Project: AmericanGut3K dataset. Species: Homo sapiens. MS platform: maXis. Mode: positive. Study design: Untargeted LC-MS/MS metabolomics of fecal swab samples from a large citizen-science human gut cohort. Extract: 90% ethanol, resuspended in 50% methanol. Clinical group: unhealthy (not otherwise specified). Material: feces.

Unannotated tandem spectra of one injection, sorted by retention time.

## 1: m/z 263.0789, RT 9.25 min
(103.0408,4)
(144.0434,4)
(164.0646,3)
(179.0577,4)
(200.0408,3)
(205.0771,4)
(206.0824,5)
(207.0884,8)
(216.0623,3)
(216.9672,7)
(219.0897,4)
(234.0812,5)
(235.0871,10)
(236.0877,4)
(261.1303,6)
(263.0798,100)

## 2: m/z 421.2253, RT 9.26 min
(87.0466,33)
(98.9863,70)
(149.0266,31)
(151.0957,30)
(177.1642,28)
(184.2153,43)
(190.0563,38)
(221.0527,30)
(239.1546,33)
(321.1392,100)
(322.1467,21)
(323.1589,21)
(359.3455,35)
(363.2247,37)
(375.3716,25)
(419.1747,25)
(419.3579,53)
(419.7200,28)

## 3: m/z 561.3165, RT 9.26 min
(124.0864,13)
(227.2001,22)
(228.2009,5)
(281.3003,25)
(282.2798,79)
(296.3015,5)
(299.3078,9)
(309.3222,13)
(310.3130,100)
(327.3289,12)
(516.3259,4)
(559.3805,56)
(559.4402,4)
(559.5194,8)
(561.3235,42)

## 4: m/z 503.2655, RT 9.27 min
(84.0436,54)
(88.0394,52)
(99.0858,62)
(103.0522,42)
(136.0865,87)
(149.1362,48)
(153.1254,44)
(203.0871,35)
(233.1728,42)
(263.0768,46)
(283.3506,42)
(310.0850,48)
(327.1109,58)
(333.2089,44)
(341.1933,40)
(417.2171,54)
(438.4596,37)
(457.2783,100)
(458.2777,44)
(459.2576,69)
(501.3286,92)
(501.3827,75)

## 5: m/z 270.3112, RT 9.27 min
(132.9853,61)
(195.0648,100)
(195.1204,74)

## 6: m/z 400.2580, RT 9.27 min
(101.0951,46)
(102.0932,4)
(143.0067,5)
(149.9601,4)
(183.0814,6)
(190.9038,5)
(199.0725,71)
(200.0739,9)
(201.0772,7)
(243.1037,4)
(255.1385,5)
(299.1617,100)
(300.1791,4)
(353.2157,5)
(380.3307,6)

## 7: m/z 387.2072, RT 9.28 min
(97.0650,56)
(105.0718,35)
(135.1242,19)
(149.0952,30)
(159.1125,15)
(205.1569,15)
(242.1854,28)
(250.0677,18)
(259.2089,23)
(283.1711,27)
(304.3136,31)
(339.3402,51)
(341.1949,83)
(385.2496,100)
(385.2936,57)

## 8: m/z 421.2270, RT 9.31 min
(89.0562,24)
(107.0899,23)
(141.0916,49)
(146.9829,44)
(169.1980,43)
(203.0454,32)
(221.0520,26)
(243.1347,20)
(247.0709,27)
(255.2371,40)
(260.1268,34)
(321.1504,100)
(322.1434,37)
(347.2690,37)
(379.3013,29)
(419.2659,20)
(419.3288,26)

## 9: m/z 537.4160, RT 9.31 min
(87.0424,20)
(115.0777,8)
(117.0923,8)
(149.1348,8)
(198.9038,10)
(205.1055,11)
(205.1974,8)
(223.0669,13)
(281.2935,18)
(282.2783,100)
(283.2832,19)
(299.3073,16)
(336.7969,9)
(367.1059,13)
(371.1050,8)
(382.8092,9)
(426.7884,9)
(477.3128,8)
(480.3387,10)
(521.4097,9)
(535.3160,9)
(537.4081,34)

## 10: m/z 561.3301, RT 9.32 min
(124.0887,17)
(187.1497,4)
(281.2939,11)
(282.2791,100)
(283.2868,8)
(299.3052,11)
(309.3231,6)
(310.3090,60)
(311.3100,8)
(327.3362,14)
(409.3713,4)
(515.3590,5)
(559.2734,5)
(559.3265,8)
(559.3770,42)
(559.5191,7)
(561.3233,34)

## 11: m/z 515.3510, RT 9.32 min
(88.0541,7)
(131.0676,8)
(131.0884,7)
(170.0809,5)
(199.1692,7)
(201.1369,7)
(227.2095,7)
(254.1394,7)
(283.2595,10)
(363.3439,6)
(431.3467,5)
(475.1939,5)
(503.1370,7)
(512.4927,4)
(515.3577,100)

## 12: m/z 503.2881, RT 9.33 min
(98.9865,15)
(117.0914,35)
(133.0743,22)
(134.0943,28)
(135.1142,18)
(152.8291,52)
(169.0831,24)
(287.2800,18)
(319.1315,12)
(435.1891,17)
(457.2763,28)
(463.3892,14)
(473.3759,13)
(485.3308,13)
(496.5440,18)
(500.3642,15)
(501.3236,18)
(501.3815,100)
(501.5425,16)

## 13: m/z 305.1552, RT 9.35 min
(80.0462,29)
(141.0606,20)
(159.1150,12)
(234.1136,11)
(244.1658,9)
(305.1544,100)

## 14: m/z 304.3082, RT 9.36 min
(80.0475,39)
(253.0523,54)
(302.2928,100)

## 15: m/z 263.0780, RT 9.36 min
(79.0440,23)
(132.0172,28)
(145.0689,27)
(179.0691,21)
(190.0563,25)
(192.0610,17)
(206.0842,22)
(218.0554,28)
(219.0935,80)
(234.0775,39)
(235.0872,100)
(244.1627,17)
(246.0707,16)
(261.1321,28)

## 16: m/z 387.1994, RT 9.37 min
(230.1277,4)
(283.1271,7)
(327.1994,5)
(327.2634,4)
(341.2010,8)
(371.3184,4)
(385.2556,19)
(385.3055,6)
(385.3611,4)
(387.1991,100)

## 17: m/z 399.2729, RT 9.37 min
(77.9512,5)
(83.0849,6)
(101.0983,18)
(178.9929,4)
(199.0725,56)
(299.1072,5)
(299.1617,100)
(299.6827,5)
(300.1592,9)
(352.1735,4)
(397.4202,10)

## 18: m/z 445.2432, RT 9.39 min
(101.0943,5)
(107.9632,4)
(151.0335,3)
(169.0491,5)
(283.0381,3)
(299.1488,4)
(327.2099,3)
(351.3558,6)
(378.2240,5)
(399.2458,16)
(400.2534,5)
(409.9564,3)
(442.1467,3)
(443.3060,12)
(443.3370,45)
(443.4387,5)
(445.2428,100)

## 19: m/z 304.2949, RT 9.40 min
(99.0445,100)
(279.9017,78)
(284.2946,63)
(302.3125,81)

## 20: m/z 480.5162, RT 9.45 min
(87.0419,3)
(89.0586,4)
(93.0708,5)
(98.9856,12)
(122.0117,3)
(195.1075,4)
(199.1706,3)
(226.2149,5)
(228.2300,3)
(256.2568,6)
(268.1693,6)
(283.1834,4)
(309.2867,3)
(311.1266,3)
(399.2647,3)
(441.2304,3)
(453.2197,3)
(463.2357,3)
(467.3769,4)
(477.6982,2)
(478.0219,3)
(480.5169,100)

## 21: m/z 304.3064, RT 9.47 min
(81.0544,68)
(90.9796,57)
(161.8635,100)

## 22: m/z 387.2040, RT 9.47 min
(127.0444,5)
(177.1657,7)
(185.1386,5)
(208.0641,3)
(211.0453,4)
(283.0305,4)
(299.0656,5)
(304.3055,4)
(312.2244,3)
(327.1929,5)
(338.3463,4)
(341.1936,5)
(368.3692,5)
(384.2804,4)
(385.0463,3)
(385.1624,3)
(385.2163,9)
(385.2557,31)
(385.2933,31)
(385.3497,12)
(387.1984,100)

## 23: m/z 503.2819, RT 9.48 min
(98.9848,11)
(117.0935,15)
(133.0845,9)
(177.1035,11)
(185.0583,9)
(202.1840,8)
(242.2816,11)
(312.9559,5)
(343.1711,6)
(353.2370,7)
(367.2266,7)
(399.2267,18)
(445.3016,8)
(457.2616,15)
(459.2969,9)
(475.1909,6)
(478.1202,7)
(485.3789,7)
(487.2617,7)
(501.3180,15)
(501.3760,32)
(503.2820,100)

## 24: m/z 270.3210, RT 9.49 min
(85.1023,100)
(141.1628,97)
(156.1665,69)

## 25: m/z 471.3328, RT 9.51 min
(171.1404,9)
(189.0191,5)
(248.2031,6)
(299.1377,6)
(302.1456,7)
(306.8354,6)
(315.2932,5)
(425.3585,5)
(435.4559,8)
(459.5347,9)
(463.3295,6)
(468.3481,5)
(468.4587,4)
(469.2074,4)
(469.2914,5)
(469.3272,9)
(469.5633,4)
(471.3311,100)

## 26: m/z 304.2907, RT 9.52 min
(80.0495,100)
(113.0637,41)
(245.1007,20)
(302.2907,43)

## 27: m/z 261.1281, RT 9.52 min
(132.0451,10)
(194.0179,7)
(203.1493,9)
(217.0314,9)
(235.0867,16)
(243.8892,6)
(244.1649,7)
(261.1299,100)

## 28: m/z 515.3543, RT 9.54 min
(119.0844,6)
(133.0836,5)
(157.1262,4)
(190.8965,6)
(241.1292,6)
(256.2695,8)
(283.2704,7)
(290.8484,4)
(299.0571,4)
(302.1861,4)
(333.1475,4)
(368.9861,9)
(390.3773,4)
(469.3165,11)
(490.8394,4)
(495.3896,5)
(495.4959,4)
(510.9967,5)
(512.5106,7)
(513.4103,6)
(513.5125,9)
(515.3543,100)

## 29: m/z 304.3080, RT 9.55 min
(80.0481,92)
(190.7974,100)
(257.1296,100)
(262.1473,85)
(263.2030,100)
(302.3050,65)

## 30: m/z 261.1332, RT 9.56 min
(107.0530,9)
(196.0749,12)
(205.0763,9)
(231.0229,21)
(234.0661,19)
(235.0811,26)
(245.0704,10)
(261.1305,100)

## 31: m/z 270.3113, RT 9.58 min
(95.0834,60)
(156.0101,100)
(207.1245,42)
(223.1371,49)
(254.2109,47)
(255.2480,44)

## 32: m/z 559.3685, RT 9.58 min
(87.0430,27)
(99.1203,10)
(121.0611,5)
(124.0877,19)
(145.0873,9)
(175.1388,7)
(181.1185,6)
(203.1241,14)
(272.0613,9)
(363.2514,5)
(368.0062,5)
(421.2208,5)
(469.3479,5)
(470.3217,7)
(479.8311,7)
(515.3282,8)
(555.9011,6)
(556.3494,8)
(557.3905,8)
(557.4600,7)
(557.6951,8)
(559.3755,100)

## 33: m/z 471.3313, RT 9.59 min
(183.1719,6)
(199.0110,7)
(226.9510,4)
(251.1482,7)
(252.2471,4)
(289.2211,5)
(363.3072,5)
(425.2008,4)
(428.9911,4)
(443.2932,5)
(464.9477,5)
(468.3019,6)
(469.3140,6)
(469.3699,10)
(471.3256,100)

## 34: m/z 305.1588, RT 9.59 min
(80.0496,31)
(81.0554,16)
(239.0893,13)
(249.1928,15)
(303.1153,29)
(303.1410,26)
(303.3092,32)
(305.1591,100)

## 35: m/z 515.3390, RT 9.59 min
(118.0856,67)
(122.1032,76)
(190.9002,100)
(257.2754,48)
(283.2631,57)
(289.1586,48)
(290.2770,71)
(349.2697,64)
(355.2132,40)
(361.2493,64)
(390.7572,50)
(431.2150,64)
(435.3944,57)
(457.3380,40)
(469.3643,55)
(495.3778,40)
(512.3862,43)
(512.5480,88)
(513.3442,71)

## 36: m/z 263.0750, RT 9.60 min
(121.0604,30)
(130.0310,39)
(158.0459,32)
(166.1144,56)
(190.0647,26)
(206.0852,46)
(208.0812,43)
(217.0825,43)
(218.0846,35)
(219.1022,38)
(219.1266,45)
(220.0946,36)
(234.0785,43)
(235.0914,100)
(246.1512,36)

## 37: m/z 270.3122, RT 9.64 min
(85.1025,7)
(158.1566,8)
(251.1929,5)
(255.8513,6)
(270.3158,100)

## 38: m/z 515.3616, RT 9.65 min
(118.0870,6)
(167.1407,8)
(189.1230,10)
(199.0958,4)
(204.8109,4)
(209.0070,6)
(225.0467,6)
(256.2628,14)
(283.2610,12)
(344.9753,5)
(413.2519,7)
(428.2673,7)
(459.2036,5)
(482.2046,9)
(512.4996,12)
(513.2703,4)
(513.3690,15)
(513.5052,5)
(515.3557,100)

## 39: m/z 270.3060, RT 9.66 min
(84.0893,89)
(168.8484,100)

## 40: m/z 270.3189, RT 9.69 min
(149.0746,5)
(213.0879,5)
(237.9840,8)
(270.3160,100)

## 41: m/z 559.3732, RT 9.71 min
(87.0450,14)
(177.1528,6)
(185.1955,6)
(262.1957,13)
(283.8466,5)
(311.2990,11)
(349.1655,5)
(366.3123,7)
(387.2988,7)
(398.9866,7)
(458.2834,6)
(473.2650,6)
(501.9770,7)
(515.3254,6)
(536.3762,10)
(537.3077,6)
(543.5416,7)
(556.3077,6)
(556.3812,25)
(557.3647,18)
(557.4457,11)
(559.3764,100)

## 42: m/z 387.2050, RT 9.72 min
(110.1014,21)
(181.0842,32)
(241.8825,35)
(284.8167,25)
(341.1914,36)
(370.1265,18)
(385.2510,100)

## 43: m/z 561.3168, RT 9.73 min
(89.0583,4)
(109.1038,5)
(124.0882,16)
(145.0113,5)
(175.0548,5)
(201.1595,5)
(222.9748,7)
(224.1005,5)
(227.2023,7)
(268.1752,5)
(274.1015,5)
(309.2866,5)
(310.3142,25)
(393.1400,4)
(393.2134,5)
(415.2419,5)
(457.2814,10)
(515.3301,5)
(559.3166,5)
(559.3776,100)
(559.4703,5)
(559.5199,19)

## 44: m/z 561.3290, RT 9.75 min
(104.1413,6)
(124.0872,23)
(166.0910,5)
(229.1612,6)
(258.2352,5)
(283.2778,5)
(310.2317,5)
(310.3118,6)
(327.3296,5)
(400.2414,4)
(517.3199,5)
(517.3705,5)
(536.8541,5)
(558.4397,9)
(559.3771,100)
(559.5151,21)
(561.3288,87)

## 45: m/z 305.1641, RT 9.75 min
(80.0493,36)
(82.9462,75)
(87.0488,100)
(153.1658,31)
(174.0815,30)
(188.0791,31)
(303.1403,41)
(303.2999,41)

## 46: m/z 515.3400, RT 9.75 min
(125.0210,52)
(256.2665,27)
(264.9674,29)
(283.2618,56)
(284.2785,24)
(327.1910,47)
(391.2180,27)
(411.2421,36)
(411.2835,29)
(426.3783,29)
(457.3127,32)
(472.2231,26)
(486.3954,48)
(496.3979,35)
(512.3659,36)
(512.4703,39)
(513.3435,100)
(513.4061,83)
(513.5172,67)

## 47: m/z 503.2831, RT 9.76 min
(140.0714,8)
(147.1209,5)
(159.1176,7)
(198.0897,6)
(297.0713,7)
(333.1639,7)
(367.2806,4)
(379.1794,4)
(399.2162,6)
(400.2343,6)
(411.2729,6)
(457.2851,26)
(458.2792,4)
(474.4215,7)
(477.3998,6)
(500.4608,5)
(500.5146,4)
(501.2535,6)
(501.3022,6)
(501.3876,32)
(503.2839,100)

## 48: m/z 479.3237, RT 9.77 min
(85.0298,10)
(90.9786,10)
(98.9827,49)
(133.0882,7)
(157.1253,9)
(161.0944,9)
(267.1823,8)
(292.2267,12)
(299.0594,7)
(299.3085,8)
(300.2076,7)
(311.1416,8)
(384.1915,8)
(412.0044,9)
(430.3592,9)
(439.0887,10)
(461.4400,8)
(463.4134,7)
(476.2707,15)
(476.3197,7)
(476.3485,8)
(479.3232,100)

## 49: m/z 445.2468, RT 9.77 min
(199.0771,3)
(221.1502,3)
(225.1886,2)
(261.1724,3)
(277.1382,3)
(290.0069,5)
(299.1466,3)
(299.1680,4)
(353.1707,3)
(399.2374,23)
(400.2626,3)
(442.3334,3)
(442.4201,5)
(443.2412,3)
(443.2965,15)
(443.3220,22)
(445.2404,100)

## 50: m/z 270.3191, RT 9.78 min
(85.1016,6)
(177.1277,7)
(211.1596,4)
(268.2012,8)
(270.3170,100)

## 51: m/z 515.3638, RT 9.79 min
(99.1184,73)
(233.1621,88)
(253.1631,100)
(284.2620,96)
(301.1309,81)
(303.1516,65)
(378.3354,96)
(399.2412,92)
(432.2359,92)
(469.3073,62)
(476.9219,73)
(489.8134,62)
(502.4932,69)
(512.3936,65)
(512.5042,92)
(513.1860,88)
(513.2164,88)
(513.3177,92)

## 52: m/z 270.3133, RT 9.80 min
(85.0927,5)
(90.0539,5)
(101.0707,4)
(103.9792,3)
(151.1364,5)
(152.0636,5)
(201.0753,4)
(253.0189,4)
(254.2136,6)
(254.2525,4)
(270.3161,100)

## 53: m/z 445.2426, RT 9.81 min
(101.0963,6)
(216.1336,6)
(226.0496,4)
(285.1304,5)
(299.1623,11)
(319.0216,4)
(341.1877,9)
(352.1922,4)
(379.0058,12)
(399.2558,16)
(400.2522,4)
(429.0783,5)
(443.2696,4)
(443.3304,36)
(445.2431,100)

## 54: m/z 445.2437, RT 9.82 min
(81.0713,5)
(181.0915,5)
(203.1073,5)
(245.1816,6)
(299.1645,3)
(329.2872,4)
(359.0327,6)
(399.2419,14)
(402.2628,5)
(443.3140,32)
(445.2416,100)

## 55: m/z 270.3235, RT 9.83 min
(158.1972,79)
(227.2546,100)
(254.2435,64)
(268.2624,82)

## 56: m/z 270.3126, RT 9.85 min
(85.1013,6)
(230.1392,6)
(270.3127,100)

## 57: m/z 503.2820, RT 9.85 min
(91.0372,5)
(397.3462,5)
(399.2372,10)
(400.2460,11)
(457.2853,13)
(476.2983,5)
(500.3503,6)
(501.2621,7)
(501.2991,5)
(501.3647,14)
(503.2829,100)

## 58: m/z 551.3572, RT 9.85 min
(87.0448,21)
(89.0571,25)
(90.9774,22)
(123.1115,22)
(205.0820,20)
(254.2518,20)
(266.2766,19)
(298.3517,38)
(306.2862,23)
(311.2974,31)
(312.3113,17)
(385.1493,24)
(431.2662,20)
(463.2133,34)
(465.2424,19)
(480.3372,37)
(502.2756,21)
(530.8415,21)
(534.8249,24)
(548.3796,18)
(549.3172,23)
(551.3596,100)

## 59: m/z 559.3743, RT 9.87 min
(87.0429,8)
(124.0876,5)
(125.0945,13)
(169.1181,9)
(175.1403,7)
(177.1167,9)
(312.3008,5)
(341.2070,8)
(343.1788,6)
(355.1739,5)
(421.2401,7)
(457.2750,5)
(469.3310,5)
(503.2801,8)
(515.3190,20)
(539.3787,6)
(540.9425,5)
(556.3802,8)
(556.5049,12)
(556.7502,5)
(557.3943,12)
(559.3817,100)

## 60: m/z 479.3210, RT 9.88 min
(87.0445,8)
(98.9847,15)
(124.9340,5)
(132.0787,9)
(140.0108,7)
(199.0963,6)
(225.0610,6)
(257.2531,6)
(299.1828,5)
(311.1505,12)
(381.3512,6)
(399.2641,7)
(402.0807,5)
(410.0755,6)
(419.2427,7)
(423.2415,6)
(427.0977,7)
(435.3625,5)
(476.2889,8)
(476.3993,5)
(477.3772,6)
(479.3243,100)

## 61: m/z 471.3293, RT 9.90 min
(80.9440,8)
(232.8954,8)
(284.0568,5)
(300.0278,7)
(351.1424,4)
(367.2572,6)
(468.3454,10)
(469.1909,6)
(469.3389,7)
(471.3321,100)

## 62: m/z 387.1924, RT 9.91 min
(218.1741,4)
(286.1735,5)
(319.2292,3)
(341.1600,5)
(341.1952,10)
(368.3810,4)
(385.2571,24)
(385.3072,7)
(385.3345,7)
(387.1981,100)

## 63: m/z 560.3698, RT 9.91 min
(87.0436,56)
(111.1180,76)
(125.0859,54)
(161.1365,61)
(178.1163,54)
(183.0645,54)
(200.0650,59)
(311.2820,56)
(340.8728,63)
(341.2755,49)
(377.0016,39)
(409.2801,54)
(427.2730,59)
(461.7181,88)
(489.3439,39)
(496.2972,54)
(518.9788,49)
(557.3621,61)
(557.3965,100)
